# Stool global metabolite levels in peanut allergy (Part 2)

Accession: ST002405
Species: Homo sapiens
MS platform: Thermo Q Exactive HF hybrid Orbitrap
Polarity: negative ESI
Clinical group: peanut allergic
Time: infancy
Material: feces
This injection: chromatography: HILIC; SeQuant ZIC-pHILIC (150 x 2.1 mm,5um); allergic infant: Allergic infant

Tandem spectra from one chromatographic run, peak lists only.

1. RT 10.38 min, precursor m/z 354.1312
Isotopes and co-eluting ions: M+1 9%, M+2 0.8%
m/z	Intensity %
354.1317	97
336.1216	3
310.1415	6
225.0881	16
207.0778	3
199.1089	4
181.0980	4
179.0458	6
146.0452	17
128.0346	100
127.0506	3
102.0552	15
84.0446	3
82.0288	8

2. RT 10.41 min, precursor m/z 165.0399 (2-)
m/z	Intensity %
165.0400	100
149.0088	1
147.0292	12
129.0186	9
121.0290	1
111.0081	1
105.0183	2
101.0233	1
99.0077	2
89.0236	1
87.0078	4
85.0285	1
75.0077	49
72.9921	3
71.0128	3
59.0128	6
57.0336	1

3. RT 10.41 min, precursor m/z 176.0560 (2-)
m/z	Intensity %
176.0560	100
158.0451	17
146.0453	79
133.0891	3
132.0658	9
132.0490	3
128.0347	27
114.0553	54
104.0342	9
102.0551	26
84.0666	3
84.0438	10
84.0316	3
82.0286	4
76.9150	4
76.8839	4
74.0234	9
72.9919	7

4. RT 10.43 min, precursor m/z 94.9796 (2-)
m/z	Intensity %
94.9797	42
76.9690	100

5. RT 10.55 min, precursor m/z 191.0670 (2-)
m/z	Intensity %
191.0689	77
161.0563	100
143.0450	8
131.0454	85
129.0658	7
129.0185	19
117.0179	7
111.0439	6
104.0343	21
99.0077	16
97.0397	10
87.0551	6
85.0285	24
74.0238	15
73.0282	8
72.9921	13
59.0126	7
57.0333	7

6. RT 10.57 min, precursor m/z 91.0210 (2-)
m/z	Intensity %
93.0004	71
91.0211	18
75.9613	5
74.9897	100
59.9662	10
59.0127	7

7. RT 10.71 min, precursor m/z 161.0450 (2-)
m/z	Intensity %
161.0450	90
133.0668	4
131.0449	10
131.0346	3
117.0541	11
113.0234	47
101.0230	5
99.0438	10
95.0128	22
89.0235	100
87.0078	44
85.0286	40
77.9414	3
73.0285	16
72.9917	3
71.0488	9
71.0128	69
59.0128	17

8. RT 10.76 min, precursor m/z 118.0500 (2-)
m/z	Intensity %
118.0502	39
76.0651	2
74.0237	100
72.0081	68

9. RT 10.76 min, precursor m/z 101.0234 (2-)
m/z	Intensity %
107.8795	19
105.7614	13
101.0232	61
95.8051	14
95.7309	13
91.1952	14
86.3630	18
83.1058	22
83.0817	14
79.4556	14
79.4499	14
76.0353	14
73.0282	78
71.0126	19
60.9919	63
59.0127	27
56.9947	100
55.0177	60

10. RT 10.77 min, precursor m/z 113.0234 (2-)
m/z	Intensity %
121.7860	3
113.0229	13
100.5748	3
91.1358	3
91.1292	3
87.0665	3
85.0284	47
84.9917	3
84.0204	5
83.0437	4
83.0383	5
83.0328	3
79.3884	5
75.9791	3
75.9739	3
68.9947	100
57.0332	16
55.0176	3

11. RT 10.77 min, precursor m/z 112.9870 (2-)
m/z	Intensity %
133.2245	2
112.9870	22
105.7690	2
85.0285	52
84.9918	6
84.0205	3
83.1014	2
83.0120	2
68.9947	100
57.0335	11

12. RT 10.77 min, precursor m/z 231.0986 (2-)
m/z	Intensity %
231.0989	100
213.0881	9
187.1088	43
183.2605	1
169.0978	3
155.1094	1
143.1181	1
143.0356	1
132.9854	1
128.0342	1
116.0708	29
115.0868	39
115.0029	20
107.8797	1
88.0394	7
86.3612	1
76.7900	1
71.0124	4

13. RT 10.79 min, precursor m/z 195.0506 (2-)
m/z	Intensity %
195.0508	100
177.0401	22
159.0298	1
147.0294	12
133.4992	1
129.0185	22
111.0074	1
107.8799	1
105.0185	16
99.0075	4
89.0228	3
87.0076	10
85.0285	1
75.0077	27
71.0128	5
64.4161	1
59.0128	8
57.0334	1

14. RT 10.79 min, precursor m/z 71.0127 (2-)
m/z	Intensity %
87.0750	4
83.1651	5
83.1598	5
83.0703	5
79.5636	5
79.5078	5
76.0918	5
75.9652	4
72.8123	5
71.0128	100
66.1133	4
54.1258	4

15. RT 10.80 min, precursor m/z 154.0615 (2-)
m/z	Intensity %
154.0616	100
137.0348	21
136.0507	5
118.0401	1
110.0715	8
110.0236	3
109.0396	2
108.0558	3
93.0448	29
87.2274	1
83.3056	1
81.0448	4
80.0368	4
79.5859	1
76.2202	1
72.0082	3
67.0289	3
66.0339	1

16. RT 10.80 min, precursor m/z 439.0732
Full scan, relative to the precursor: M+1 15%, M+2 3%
m/z	Intensity %
439.0737	48
265.0571	100
205.0352	9
187.0249	4
173.0088	5
161.0452	10
129.0185	5
112.9871	28
101.0235	18
87.0078	43
73.0285	19
72.9921	4
71.0127	3
68.9972	19
59.0128	18

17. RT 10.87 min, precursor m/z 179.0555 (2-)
m/z	Intensity %
179.0558	11
161.0455	4
135.0442	2
119.0345	5
113.0236	11
101.0234	18
95.0128	2
89.0234	49
87.0076	2
85.0285	6
83.0125	2
72.9923	4
71.0128	75
59.0128	100

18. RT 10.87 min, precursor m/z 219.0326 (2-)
m/z	Intensity %
223.0455	3
205.0352	12
187.0253	12
168.0167	11
161.0446	7
159.0115	13
146.0210	8
137.0157	4
129.0182	3
112.9873	17
103.0024	8
101.0231	7
87.0078	92
75.0075	7
73.0286	15
72.9922	15
68.9972	34
59.0128	100

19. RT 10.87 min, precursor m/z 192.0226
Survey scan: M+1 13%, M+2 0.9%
m/z	Intensity %
192.0230	24
148.0317	4
86.0319	100
85.0285	53
60.0159	2
59.0128	9
58.0365	5
57.0331	6

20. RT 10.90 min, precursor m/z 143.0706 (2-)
m/z	Intensity %
155.6490	1
143.0707	100
133.4418	1
125.0603	4
121.7999	1
107.8877	1
99.0447	1
97.0645	3
87.0076	1
86.3701	1
85.0285	3
84.2368	1
77.1101	1
77.0767	1
74.0259	1
73.8726	1
71.0127	3
70.7026	1

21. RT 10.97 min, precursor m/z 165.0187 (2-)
m/z	Intensity %
165.0193	15
147.0293	9
129.0184	27
121.0286	100
101.0233	2
99.0078	6
87.0078	6
85.0284	4
75.0077	90
72.9921	6
71.0128	6
59.0127	10
57.0334	3

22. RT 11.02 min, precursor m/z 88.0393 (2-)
m/z	Intensity %
107.8851	1
101.5738	1
101.1207	1
88.0394	100
86.3649	1
77.9457	2
77.7906	1
70.6999	1
70.5414	1
67.3264	1
58.9374	1
55.9551	1
55.3948	1
54.1288	1
53.5263	1

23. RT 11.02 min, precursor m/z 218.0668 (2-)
m/z	Intensity %
218.0663	100
200.0556	28
188.0662	2
174.0769	39
156.0651	5
146.0452	17
130.0859	4
130.0498	5
128.0345	96
114.0183	4
103.0386	2
102.0551	9
96.0080	8
89.0234	48
88.0395	16
84.0444	11
58.0285	2

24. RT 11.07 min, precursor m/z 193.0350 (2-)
m/z	Intensity %
193.0355	41
175.0239	6
163.0237	3
157.0133	8
133.0133	3
131.0339	25
129.0181	8
113.0235	97
103.0028	34
101.0235	35
95.0125	9
89.0235	22
85.0285	55
73.0285	33
72.9921	100
71.0128	44
59.0128	79
57.0333	6

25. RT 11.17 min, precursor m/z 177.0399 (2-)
m/z	Intensity %
177.0397	22
159.0294	59
147.0290	7
129.0186	48
117.0181	6
115.0390	4
105.0004	12
99.0078	16
97.0286	43
89.0232	6
87.0440	7
87.0076	6
85.0285	100
73.0282	4
72.9921	62
69.0334	5
57.0333	5
55.0178	4

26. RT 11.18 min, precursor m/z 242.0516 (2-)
m/z	Intensity %
164.0347	5
154.0316	2
94.0284	2
61.9873	100

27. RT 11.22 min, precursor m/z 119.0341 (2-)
m/z	Intensity %
133.4500	8
107.8838	7
105.7283	7
96.0009	6
91.5407	7
86.3693	7
83.4102	6
83.3550	8
79.6963	7
79.6914	8
76.2907	6
76.2639	8
72.9917	6
71.0128	42
70.1185	6
66.1364	6
59.0128	100
58.9394	8

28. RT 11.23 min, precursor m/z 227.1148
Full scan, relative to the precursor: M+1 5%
m/z	Intensity %
227.1151	100
209.1044	52
183.1244	4
181.1091	2
131.0816	6
112.0507	53
67.0291	8

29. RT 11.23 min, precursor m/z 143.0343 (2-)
m/z	Intensity %
155.1345	26
143.0344	66
133.0019	30
125.0597	96
99.0439	22
97.0649	69
87.8900	26
87.0077	37
85.0283	99
83.9432	29
83.9374	28
80.2565	31
80.2509	28
76.8022	30
76.7972	31
71.0126	100
70.5304	26
54.1295	23

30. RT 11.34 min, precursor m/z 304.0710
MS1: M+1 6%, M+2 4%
m/z	Intensity %
124.0066	100
79.9564	28
